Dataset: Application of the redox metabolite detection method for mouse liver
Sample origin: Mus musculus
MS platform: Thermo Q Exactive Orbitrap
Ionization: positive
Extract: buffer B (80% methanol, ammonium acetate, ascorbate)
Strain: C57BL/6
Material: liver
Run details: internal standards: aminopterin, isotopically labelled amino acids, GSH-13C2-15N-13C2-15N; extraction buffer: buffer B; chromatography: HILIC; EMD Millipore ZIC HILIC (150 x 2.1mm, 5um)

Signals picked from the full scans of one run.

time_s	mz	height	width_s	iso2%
1211	324.830	4.2e4	14	-
1211	234.923	3.4e4	15	-
1211	161.905	3.3e4	17	-
1211	528.779	3.2e4	8	-
1211	422.778	2.9e4	9	-
1211	566.734	2.4e4	11	-
1212	460.744	7.8e4	9	-
1212	234.870	6.6e4	17	-
1212	466.778	3.4e4	12	-
1212	444.796	2.9e4	17	-
1212	604.690	2.8e4	9	-
1212	544.688	2.6e4	8	-
1212	642.640	2.5e4	11	-
1212	294.857	2.4e4	12	-
1214	338.806	2.1e5	17	-
1214	542.690	6.2e4	15	-
1214	356.807	3.9e4	11	-
1214	212.912	3.5e4	27	-
1214	406.776	3.3e4	11	-
1214	462.741	3.3e4	8	-
1214	384.794	2.8e4	8	-
1214	201.087	2.6e4	56	-
1215	682.662	2.8e4	42	-
1215	704.646	2.6e4	6	-
1215	223.096	2.6e4	30	-
1217	520.709	4.5e4	14	-
1217	560.661	2.8e4	45	-
1217	438.752	2.7e4	21	-
1217	720.619	2.7e4	42	-
1218	382.796	7.2e4	26	-
1218	558.664	6.6e4	30	-
1218	782.618	2.8e4	39	-
1218	136.076	2.5e4	17	-
1218	376.802	2.5e4	26	-
1218	173.154	2.3e4	41	-
1220	620.663	3.6e4	21	-
1220	820.573	2.3e4	33	-
1220	644.707	2.3e4	29	-
1221	398.770	1.1e5	47	-
1221	460.770	5.4e4	45	-
1221	400.768	4.5e4	45	-
1221	658.615	2.8e4	24	-
1221	500.724	2.7e4	41	-
1223	622.726	4.6e4	44	-
1223	582.708	3.4e4	24	-
1223	462.769	2.4e4	24	-
1224	698.637	4.8e4	39	-
1224	98.984	4.1e4	39	-
1224	630.680	3.1e4	11	-
1224	758.570	2.7e4	21	-
1224	882.574	2.3e4	20	-
1226	738.593	3.2e4	27	-
1227	454.698	4.7e4	29	-
1227	74.099	2.4e4	9	-
1229	438.723	7.2e4	41	-
1229	537.679	3.0e4	35	-
1229	838.546	2.7e4	23	-
1229	699.636	2.7e4	32	-
1229	215.103	2.7e4	41	-
1229	547.670	2.4e4	26	-
1229	624.724	2.3e4	38	-
1230	372.752	8.6e4	35	-
1230	278.829	5.3e4	38	-
1230	640.698	4.0e4	27	-
1230	576.635	3.6e4	30	-
1232	376.788	1.5e5	36	-
1232	560.726	7.9e4	42	-
1232	678.654	4.5e4	29	-
1232	836.548	3.0e4	30	-
1232	392.777	2.3e4	20	-
1233	276.831	2.1e5	35	-
1233	536.683	6.8e4	38	-
1233	338.832	3.9e4	36	-
1233	814.568	3.6e4	21	-
1233	592.610	3.5e4	20	-
1233	762.636	3.0e4	23	-
1233	176.869	2.7e4	20	-
1233	176.883	2.6e4	12	-
1233	599.681	2.4e4	30	-
1233	518.699	2.3e4	12	-
1235	96.928	1.4e5	42	-
1235	574.638	6.3e4	33	-
1235	616.653	3.8e4	30	-
1236	760.637	4.3e4	35	-
1236	662.680	3.2e4	41	-
1238	232.842	2.9e5	35	-
1238	414.744	1.5e5	35	-
1238	452.699	1.0e5	29	-
1238	576.700	8.2e4	29	-
1238	180.872	7.0e4	36	-
1238	638.700	6.3e4	32	-
1238	492.692	5.2e4	39	-
1238	494.690	4.5e4	36	-
1238	714.610	4.0e4	23	-
1238	600.680	3.6e4	38	-
1238	545.668	3.4e4	20	-
1238	776.611	3.3e4	24	-
1238	898.549	3.3e4	23	-
1238	418.756	2.8e4	32	-
1238	226.097	2.8e4	42	-
1238	176.867	2.8e4	33	-
1238	638.635	2.7e4	35	-
1238	517.703	2.6e4	27	-
1239	316.785	1.9e5	36	-
1239	476.744	8.2e4	32	-
1239	416.742	7.8e4	27	-
1239	498.726	7.2e4	44	-
1239	676.655	6.1e4	26	-
1239	614.655	5.3e4	26	-
1239	552.656	5.0e4	24	68
1239	660.682	4.8e4	41	-
1239	516.698	4.6e4	32	-
1239	636.638	4.5e4	32	-
1239	736.594	4.0e4	35	-
1239	700.636	3.9e4	33	-
1239	508.666	3.6e4	29	-
1239	654.610	2.9e4	20	-
1239	752.567	2.8e4	26	-
1239	754.565	2.6e4	17	-
1239	556.654	2.5e4	18	-
1239	816.566	2.4e4	18	-
1239	441.261	2.4e4	41	-
1241	436.725	1.3e5	44	-
1241	234.840	8.0e4	38	-
1241	138.920	7.2e4	39	-
1241	590.611	4.5e4	24	-
1241	800.593	4.3e4	24	-
1241	578.698	3.9e4	30	-
1241	318.783	3.5e4	35	-
1241	674.590	3.4e4	32	-
1241	716.610	3.1e4	27	-
1241	178.880	2.8e4	42	-
1241	676.589	2.8e4	29	-
1242	370.754	2.3e5	32	-
1242	798.594	5.5e4	35	-
1242	652.611	3.3e4	30	-
1242	544.668	2.6e4	21	-
1242	438.788	2.6e4	32	-
1242	852.522	2.4e4	24	-
1244	514.700	7.6e4	30	-
1245	598.682	5.6e4	39	-
1245	378.786	5.4e4	27	-
1245	538.681	3.3e4	32	-
1250	658.614	2.7e4	11	-
